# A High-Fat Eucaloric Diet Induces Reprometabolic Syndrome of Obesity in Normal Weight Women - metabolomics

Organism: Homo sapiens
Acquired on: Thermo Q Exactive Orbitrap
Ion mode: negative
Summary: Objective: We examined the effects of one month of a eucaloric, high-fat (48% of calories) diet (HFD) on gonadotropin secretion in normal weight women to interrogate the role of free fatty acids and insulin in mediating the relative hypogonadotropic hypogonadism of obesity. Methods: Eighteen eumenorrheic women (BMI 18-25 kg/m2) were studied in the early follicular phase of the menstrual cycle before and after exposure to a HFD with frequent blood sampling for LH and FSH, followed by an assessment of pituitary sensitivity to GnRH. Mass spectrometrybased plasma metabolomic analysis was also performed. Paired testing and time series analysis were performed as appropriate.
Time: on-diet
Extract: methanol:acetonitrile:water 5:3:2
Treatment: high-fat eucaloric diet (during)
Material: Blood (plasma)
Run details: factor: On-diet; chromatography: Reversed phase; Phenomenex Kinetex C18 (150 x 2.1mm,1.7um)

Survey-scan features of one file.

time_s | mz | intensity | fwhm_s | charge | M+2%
272 | 247.886 | 1.2e4 | 6 | - | -
272 | 200.067 | 1.2e4 | 7 | - | -
272 | 155.070 | 1.2e4 | 4 | - | -
273 | 112.026 | 1.1e4 | 5 | - | -
273 | 199.919 | 1.1e4 | 14 | - | -
273 | 118.003 | 9.5e3 | 4 | - | -
273 | 190.928 | 1.1e4 | 2 | - | -
273 | 137.023 | 1.0e4 | 3 | - | -
273 | 146.045 | 1.3e4 | 7 | - | -
273 | 207.105 | 1.2e4 | 11 | - | -
273 | 278.930 | 1.1e4 | 2 | - | -
274 | 118.926 | 1.7e5 | 5 | - | -
274 | 269.861 | 1.7e4 | 22 | - | -
274 | 159.978 | 1.2e4 | 3 | - | -
274 | 173.081 | 1.1e4 | 21 | - | -
274 | 147.040 | 1.0e4 | 9 | - | -
274 | 250.867 | 1.6e4 | 18 | - | -
274 | 230.948 | 1.2e4 | 3 | - | -
275 | 172.964 | 1.3e4 | 2 | - | -
276 | 184.036 | 1.2e4 | 7 | - | -
276 | 219.963 | 1.2e4 | 11 | - | -
276 | 176.057 | 1.1e4 | 5 | - | -
276 | 198.901 | 1.0e4 | 4 | - | -
277 | 115.002 | 2.0e4 | 31 | - | -
277 | 172.949 | 1.4e4 | 15 | - | -
277 | 187.097 | 1.3e4 | 16 | - | -
277 | 247.886 | 1.1e4 | 12 | - | -
277 | 75.018 | 9.9e3 | 6 | - | -
277 | 207.088 | 9.6e3 | 5 | - | -
277 | 197.067 | 1.3e4 | 8 | - | -
277 | 111.038 | 1.2e4 | 3 | - | -
277 | 183.052 | 1.1e4 | 6 | - | -
277 | 183.077 | 1.0e4 | 4 | - | -
277 | 136.039 | 9.7e3 | 5 | - | -
278 | 311.902 | 1.1e4 | 7 | - | -
278 | 171.019 | 9.8e3 | 9 | - | -
278 | 137.023 | 1.1e4 | 4 | - | -
279 | 137.071 | 1.0e4 | 6 | - | -
279 | 370.869 | 9.6e3 | 20 | - | -
279 | 100.022 | 1.5e4 | 10 | - | -
